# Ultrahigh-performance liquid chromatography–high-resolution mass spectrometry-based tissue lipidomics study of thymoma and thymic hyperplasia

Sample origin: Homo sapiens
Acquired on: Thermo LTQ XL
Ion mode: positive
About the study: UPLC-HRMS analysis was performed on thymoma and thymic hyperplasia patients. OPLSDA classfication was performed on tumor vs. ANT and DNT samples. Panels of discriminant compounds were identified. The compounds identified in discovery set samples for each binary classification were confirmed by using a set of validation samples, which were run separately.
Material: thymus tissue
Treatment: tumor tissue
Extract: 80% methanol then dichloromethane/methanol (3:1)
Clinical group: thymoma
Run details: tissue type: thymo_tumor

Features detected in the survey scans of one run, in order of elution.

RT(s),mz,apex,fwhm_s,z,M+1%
528,238.144,1.5e4,58,-,-
528,197.154,1.3e4,13,-,-
529,786.519,7.0e4,21,-,-
529,760.638,6.7e4,6,-,-
529,788.633,6.4e4,15,-,-
529,760.664,6.1e4,32,-,-
529,786.704,6.0e4,15,-,-
529,810.532,3.0e4,13,-,-
529,786.283,2.9e4,9,2,125
529,786.924,2.6e4,11,2,70
529,789.171,2.4e4,18,1,44
529,786.273,2.1e4,14,-,-
529,784.637,1.7e4,13,-,-
529,241.507,1.5e4,22,-,-
529,903.572,1.5e4,7,-,-
529,564.535,1.2e4,16,-,-
529,786.174,1.2e4,8,-,-
529,199.619,1.1e4,6,-,-
530,786.682,1.1e5,18,-,-
530,760.632,9.8e4,30,-,-
530,786.712,7.1e4,16,1,36
530,787.666,6.3e4,17,-,-
530,786.933,1.9e4,9,2,93
530,761.561,8.9e4,11,-,-
530,811.574,4.6e4,22,1,80
530,788.579,4.5e4,15,-,-
530,824.614,3.3e4,11,-,-
530,786.835,2.3e4,18,-,-
530,760.447,2.3e4,20,-,-
530,812.561,1.8e4,22,-,-
530,184.170,1.7e4,11,-,-
531,786.915,1.9e4,18,-,-
531,787.885,1.7e4,6,-,-
531,810.709,1.5e4,13,-,-
531,786.949,1.5e4,10,-,-
531,810.497,1.3e4,11,-,-
532,787.682,6.3e4,15,-,-
532,786.384,2.6e4,13,2,98
532,810.514,2.3e4,11,-,-
532,816.565,1.3e4,4,-,-
532,843.582,1.3e4,5,-,-
532,706.574,1.1e4,10,-,-
533,658.540,9.2e4,13,-,-
533,760.652,4.8e4,13,-,-
533,786.842,2.3e4,11,-,-
533,765.562,2.3e4,17,-,-
533,786.370,2.0e4,6,-,-
533,786.977,1.9e4,4,-,-
533,760.722,1.8e4,14,1,57
533,760.430,1.6e4,6,-,-
533,760.814,1.3e4,4,-,-
533,798.091,1.3e4,8,-,-
533,786.260,1.0e4,4,-,-
534,788.539,4.4e4,10,-,-
534,200.171,3.4e4,9,-,-
534,794.621,1.7e4,5,-,-
534,761.696,1.1e4,11,-,-
535,787.574,9.8e4,27,-,-
535,810.566,6.1e4,14,-,-
535,660.556,2.7e4,15,-,-
535,728.605,2.1e4,12,1,52
535,663.452,1.5e4,8,-,-
535,315.437,1.3e4,12,-,-
536,764.559,5.5e4,11,-,-
536,540.534,4.0e4,11,1,42
536,659.544,3.5e4,14,-,-
536,760.788,2.0e4,7,-,-
536,750.592,1.7e4,14,-,-
536,718.511,1.4e4,11,-,-
536,738.563,1.3e4,6,-,-
537,813.601,6.9e4,21,-,-
537,760.673,2.6e4,14,-,-
537,760.704,2.2e4,7,-,-
537,627.494,1.5e4,11,-,-
537,810.644,7.7e4,25,-,-
537,684.556,2.7e4,19,-,-
537,761.544,2.5e4,13,-,-
537,768.636,2.1e4,17,-,-
537,802.572,1.1e4,4,-,-
538,786.472,2.4e4,9,-,-
538,825.617,1.8e4,27,-,-
538,714.545,1.2e4,10,-,-
538,382.331,1.1e4,13,-,-
539,812.585,2.9e4,15,-,-
540,769.524,5.0e4,15,1,31
540,813.636,3.8e4,13,-,-
540,627.520,3.0e4,17,-,-
540,577.496,2.7e4,16,-,-
540,718.559,2.3e4,9,-,-
540,814.573,1.2e4,12,-,-
540,682.487,1.2e4,19,-,-
541,790.533,3.0e4,18,1,46
541,685.559,1.8e4,12,-,-
541,192.392,1.4e4,13,-,-
541,758.606,1.3e4,13,-,-
542,192.141,2.7e4,14,-,-
542,795.588,2.6e4,7,-,-
542,769.622,2.1e4,13,-,-
542,628.516,2.0e4,5,-,-
542,810.522,1.7e4,8,-,-
542,539.522,1.4e4,35,-,-
543,200.165,3.5e4,12,-,-
543,768.464,2.2e4,12,1,53
543,768.661,1.8e4,7,-,-
543,884.523,1.3e4,14,-,-
544,882.605,9.2e4,11,1,59
544,768.509,5.7e4,13,1,47
544,768.681,1.9e4,9,-,-
544,768.421,1.4e4,10,-,-
544,603.508,1.4e4,4,-,-
544,846.635,1.2e4,16,-,-
545,810.627,6.1e4,8,-,-
545,768.607,3.6e4,21,-,-
545,772.566,2.5e4,14,-,-
545,810.646,4.9e4,10,1,50
545,734.596,2.9e4,10,-,-
545,788.633,2.1e4,4,-,-
545,769.495,1.7e4,9,-,-
545,811.661,1.5e4,5,-,-
545,735.547,1.1e4,8,-,-
546,760.502,2.1e4,10,-,-
546,760.480,1.7e4,4,-,-
547,768.610,3.7e4,5,1,52
547,782.606,1.8e4,18,-,-
547,752.544,1.4e4,5,-,-
547,852.504,1.4e4,12,-,-
548,789.545,2.9e4,20,-,-
548,429.333,2.1e4,15,-,-
548,778.577,1.8e4,10,-,-
548,250.956,1.3e4,19,-,-
548,604.521,1.1e4,5,-,-
548,728.548,1.1e4,6,-,-
548,187.126,1.0e4,12,-,-
549,786.538,5.8e4,23,-,-
549,786.449,1.9e4,17,-,-
549,907.608,1.1e4,13,-,-
549,627.493,1.1e4,10,-,-
550,787.670,2.8e4,16,-,-
550,577.481,1.7e4,7,1,50
550,603.498,1.6e4,10,-,-
550,820.581,1.3e4,19,-,-
550,228.196,1.2e4,16,-,-
550,833.586,1.1e4,18,-,-
550,627.531,1.1e4,5,-,-
550,787.471,1.1e4,4,-,-
550,816.562,1.0e4,8,-,-
551,748.529,2.6e4,21,-,-
551,787.694,1.8e4,17,-,-
551,788.657,1.1e4,14,-,-
551,103.131,1.0e4,9,-,-
552,760.541,2.4e4,22,-,-
552,787.719,2.1e4,4,-,-
552,406.329,2.0e4,16,-,-
552,888.645,1.7e4,9,-,-
552,338.331,1.4e4,11,-,-
552,786.916,1.3e4,8,-,-
552,787.746,1.2e4,8,-,-
552,786.356,1.1e4,8,-,-
552,786.284,1.1e4,6,-,-
552,786.250,1.0e4,4,-,-
553,174.160,1.6e4,32,-,-
553,902.567,1.1e4,9,-,-
553,184.073,1.1e4,23,-,-
553,794.624,2.9e4,3,-,-
553,786.800,1.4e4,5,-,-
553,786.397,1.4e4,19,-,-
553,116.143,1.2e4,16,-,-
554,760.559,5.6e4,6,-,-
554,786.684,4.4e4,29,-,-
554,790.577,3.1e4,4,-,-
554,789.627,2.7e4,11,-,-
554,1169.940,1.1e4,9,-,-
555,802.573,2.6e4,14,-,-
555,788.555,2.5e4,5,-,-
555,786.418,1.9e4,13,3,124
555,718.607,1.8e4,11,-,-
555,788.646,1.7e4,12,-,-
555,786.766,1.5e4,12,-,-
555,786.819,1.3e4,18,-,-
555,756.554,1.2e4,15,-,-
555,796.587,1.0e4,7,-,-
556,786.691,3.8e4,22,-,-
556,767.580,2.0e4,31,-,-
556,787.507,1.9e4,23,-,-
556,787.712,1.8e4,14,-,-
556,909.623,1.5e4,14,-,-
556,125.986,1.4e4,21,-,-
556,787.756,1.3e4,9,-,-
556,786.371,1.1e4,16,-,-
556,552.534,1.1e4,10,-,-
556,749.532,1.1e4,29,-,-
557,812.640,5.0e4,5,-,-
557,791.581,3.1e4,10,-,-
557,810.646,2.5e4,16,-,-
557,786.422,1.8e4,10,3,132
557,719.597,1.6e4,9,-,-
557,906.606,1.6e4,7,-,-
558,787.540,3.0e4,10,-,-
558,838.614,2.7e4,18,-,-
558,872.651,1.6e4,12,1,50
